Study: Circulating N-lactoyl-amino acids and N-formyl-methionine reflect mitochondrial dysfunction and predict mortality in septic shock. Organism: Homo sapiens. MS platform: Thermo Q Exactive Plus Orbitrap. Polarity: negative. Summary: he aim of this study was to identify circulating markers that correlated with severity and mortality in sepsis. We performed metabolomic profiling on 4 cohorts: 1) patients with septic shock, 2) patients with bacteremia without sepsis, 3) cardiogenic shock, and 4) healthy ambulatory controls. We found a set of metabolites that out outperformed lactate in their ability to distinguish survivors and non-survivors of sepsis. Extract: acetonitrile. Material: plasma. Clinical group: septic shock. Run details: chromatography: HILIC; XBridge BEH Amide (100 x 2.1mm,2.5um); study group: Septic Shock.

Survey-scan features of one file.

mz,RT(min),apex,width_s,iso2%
293.212,1.45,1.1e6,5,-
224.564,1.45,9.6e5,5,-
73.030,1.45,9.3e5,80,-
419.208,1.45,7.0e5,5,-
185.155,1.45,6.4e5,5,-
225.070,1.45,6.3e5,6,-
225.060,1.45,4.7e5,4,-
231.016,1.45,4.1e5,4,-
266.009,1.45,3.3e5,5,-
248.973,1.45,2.9e5,6,-
126.017,1.45,2.9e5,9,-
331.082,1.45,2.0e5,4,-
313.050,1.45,1.9e5,5,-
94.030,1.45,1.5e5,4,-
154.087,1.45,1.4e5,5,-
136.017,1.45,1.2e5,8,-
431.317,1.45,9.8e4,6,-
338.270,1.45,9.4e4,7,-
271.061,1.45,9.1e4,7,-
99.020,1.45,9.1e4,64,-
343.192,1.47,1.1e6,6,-
267.197,1.47,8.8e5,6,-
329.176,1.47,5.5e5,7,-
341.176,1.47,4.6e5,5,-
407.208,1.47,3.6e5,6,-
257.046,1.47,2.8e5,7,-
291.197,1.47,2.2e5,7,-
251.012,1.47,1.9e5,3,-
373.202,1.47,1.6e5,5,-
359.187,1.47,1.4e5,6,-
850.595,1.47,9.0e4,5,-
301.072,1.47,9.0e4,9,-
96.960,1.47,9.0e4,5,-
123.902,1.47,8.7e4,19,-
208.061,1.47,8.7e4,6,-
331.192,1.49,1.2e6,6,-
866.591,1.49,9.7e5,6,-
370.235,1.49,7.4e5,5,-
398.266,1.49,6.6e5,5,-
450.298,1.49,6.4e5,6,-
431.208,1.49,6.4e5,6,-
892.607,1.49,5.5e5,5,-
416.208,1.49,5.4e5,6,-
511.234,1.49,5.1e5,6,-
424.282,1.49,3.6e5,5,-
200.039,1.49,2.7e5,7,-
852.613,1.49,2.3e5,6,-
260.024,1.49,2.2e5,8,-
366.204,1.49,2.1e5,5,-
446.219,1.49,2.1e5,6,-
851.594,1.49,2.0e5,7,-
245.093,1.49,1.6e5,5,-
239.060,1.49,1.4e5,8,-
458.219,1.49,1.3e5,6,-
149.134,1.49,1.0e5,5,-
229.181,1.49,8.5e4,6,-
404.208,1.51,8.7e5,6,-
499.234,1.51,8.7e5,5,-
342.203,1.51,8.0e5,6,-
243.197,1.51,6.2e5,9,-
354.204,1.51,3.4e5,6,-
181.123,1.51,2.8e5,9,-
838.560,1.51,2.2e5,7,-
220.147,1.51,2.0e5,5,-
309.171,1.51,2.0e5,8,-
847.560,1.51,1.9e5,6,-
361.202,1.51,1.9e5,7,-
191.108,1.51,1.8e5,12,-
205.123,1.51,1.7e5,6,-
93.401,1.51,1.7e5,6,-
826.596,1.51,1.7e5,6,-
196.025,1.51,1.5e5,7,-
772.529,1.51,8.2e4,5,-
127.028,1.53,8.2e5,7,-
823.561,1.53,6.3e5,7,-
236.106,1.53,6.2e5,7,-
233.030,1.53,5.6e5,7,-
171.055,1.53,5.5e5,6,-
157.087,1.53,4.5e5,7,-
790.537,1.53,3.9e5,5,-
96.033,1.53,3.8e5,8,-
311.041,1.53,3.2e5,5,-
746.514,1.53,3.1e5,6,-
364.188,1.53,2.8e5,5,-
748.528,1.53,2.6e5,5,-
173.072,1.53,2.4e5,9,-
825.579,1.53,2.4e5,7,-
171.065,1.53,2.4e5,6,-
593.479,1.53,2.1e5,7,-
774.544,1.53,2.0e5,5,-
827.595,1.53,1.7e5,9,-
788.523,1.53,1.7e5,5,-
123.056,1.53,1.5e5,8,-
849.577,1.53,1.0e5,6,-
378.192,1.53,6.5e4,5,-
844.607,1.55,9.8e5,8,17
766.540,1.55,8.9e5,5,-
340.188,1.55,8.8e5,6,-
799.561,1.55,8.0e5,7,-
738.508,1.55,7.3e5,5,-
